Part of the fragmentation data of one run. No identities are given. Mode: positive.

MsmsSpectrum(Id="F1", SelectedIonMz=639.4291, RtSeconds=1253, ions=[(221.2568, 30.4), (265.3148, 34.4), (283.3483, 23.8), (309.3158, 30.0), (313.2029, 43.8), (353.2850, 18.7), (357.2208, 64.6), (415.3238, 100.0), (416.2006, 14.1), (551.4512, 43.0), (595.4612, 42.3), (596.5768, 14.9), (619.4615, 22.4), (628.5763, 20.9)])

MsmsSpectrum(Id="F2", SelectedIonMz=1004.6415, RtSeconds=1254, ions=[(357.2211, 5.7), (385.4667, 6.2), (493.4861, 5.4), (657.6443, 5.4), (683.6988, 5.6), (697.7296, 5.4), (725.8541, 5.5), (781.6932, 5.2), (793.8016, 6.6), (889.8750, 5.3), (935.8110, 10.4), (985.8584, 48.9), (986.9150, 29.1), (987.9798, 100.0)])

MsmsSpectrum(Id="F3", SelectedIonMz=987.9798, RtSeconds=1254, ions=[(425.2021, 30.8), (493.4807, 37.5), (517.5250, 39.0), (521.4838, 28.4), (589.4059, 35.7), (629.3769, 27.7), (656.5584, 29.8), (657.6483, 35.9), (862.3262, 27.9), (888.0569, 63.5), (889.9553, 66.4), (905.9316, 31.2), (967.9385, 27.8), (985.7778, 100.0)])

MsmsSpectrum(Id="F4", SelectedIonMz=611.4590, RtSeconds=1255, ions=[(177.2295, 43.4), (221.1621, 23.4), (255.3191, 11.8), (265.3051, 29.0), (285.2903, 47.9), (309.2271, 32.0), (329.2503, 57.6), (330.3278, 9.2), (397.2937, 11.1), (415.2818, 100.0), (416.3287, 15.5), (523.4503, 35.2), (524.4911, 10.7), (567.4879, 30.6)])

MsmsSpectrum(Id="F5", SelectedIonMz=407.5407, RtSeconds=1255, ions=[(360.3896, 100.0), (361.3857, 25.5), (362.4284, 3.4)])

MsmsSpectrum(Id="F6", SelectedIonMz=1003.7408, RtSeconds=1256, ions=[(397.2124, 5.4), (425.4445, 5.4), (449.4904, 5.1), (613.6823, 7.4), (867.8198, 7.8), (889.8943, 5.0), (933.6836, 7.1), (935.6198, 15.8), (936.6783, 6.3), (983.8643, 5.7), (985.1671, 9.4), (985.8872, 100.0), (986.9897, 27.3), (1001.9077, 16.1)])

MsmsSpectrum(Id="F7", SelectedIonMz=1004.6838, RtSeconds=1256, ions=[(385.3496, 7.3), (425.4464, 6.6), (453.4631, 6.3), (493.4882, 6.9), (603.6434, 5.4), (725.6981, 7.2), (793.8277, 6.1), (861.8171, 5.9), (889.6911, 6.3), (905.8267, 6.0), (935.6852, 8.2), (985.9020, 52.4), (987.0836, 42.7), (987.9473, 100.0)])

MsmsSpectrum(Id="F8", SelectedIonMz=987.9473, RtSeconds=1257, ions=[(521.2277, 32.4), (627.6879, 40.4), (629.4507, 42.2), (655.6592, 49.2), (657.6801, 31.1), (667.8640, 37.3), (681.6911, 59.8), (725.8196, 28.9), (765.7513, 39.4), (888.0751, 41.8), (889.0645, 52.1), (890.0046, 100.0), (985.9129, 70.6), (987.9330, 39.9)])

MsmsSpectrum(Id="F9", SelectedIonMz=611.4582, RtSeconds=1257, ions=[(133.0880, 29.9), (221.2162, 29.6), (265.1999, 29.4), (309.2422, 25.6), (329.1853, 63.6), (353.2390, 13.1), (371.3896, 9.8), (397.3598, 11.0), (415.3551, 100.0), (416.4174, 16.9), (523.4559, 39.0), (524.4515, 10.5), (567.4684, 30.2), (568.5219, 11.7)])

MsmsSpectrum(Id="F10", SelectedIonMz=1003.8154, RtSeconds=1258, ions=[(371.3350, 5.2), (425.4334, 6.8), (453.4605, 5.0), (531.4721, 5.0), (585.6531, 4.7), (657.5723, 5.1), (664.5416, 4.9), (888.0176, 6.9), (903.7244, 4.8), (933.7239, 5.2), (935.7374, 12.1), (936.6968, 6.3), (985.9094, 100.0), (986.8480, 28.8)])

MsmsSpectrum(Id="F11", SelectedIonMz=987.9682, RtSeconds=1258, ions=[(481.8713, 18.4), (519.4885, 20.5), (601.5106, 26.7), (629.6590, 18.7), (683.8124, 34.1), (697.8310, 28.5), (739.8251, 19.3), (751.9268, 25.5), (765.7859, 18.3), (767.6485, 23.6), (889.9363, 100.0), (890.9927, 33.9), (891.9896, 22.8), (905.9579, 41.8)])

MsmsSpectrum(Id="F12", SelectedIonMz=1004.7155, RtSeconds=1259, ions=[(357.3633, 8.2), (385.3921, 7.9), (411.4472, 5.9), (493.4030, 6.9), (629.6276, 5.9), (657.7254, 8.1), (725.7335, 6.9), (889.8304, 7.3), (903.8640, 6.2), (905.9025, 7.3), (935.6468, 7.9), (985.9368, 78.9), (987.0331, 55.2), (987.9266, 100.0)])

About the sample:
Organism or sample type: Halalkaliarchaeum desulfuricum
Instrument: LTQ XL
Sample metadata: material: archaeal biomass lipid extract; setting: hypersaline lake isolate
Project: Lipidome of archaea From Hypersaline Lakes2
Tags: amylolytic natronoarchaea, sulfur-respiring haloarchaea, hypersaline lakes, lipids, archaea
MassIVE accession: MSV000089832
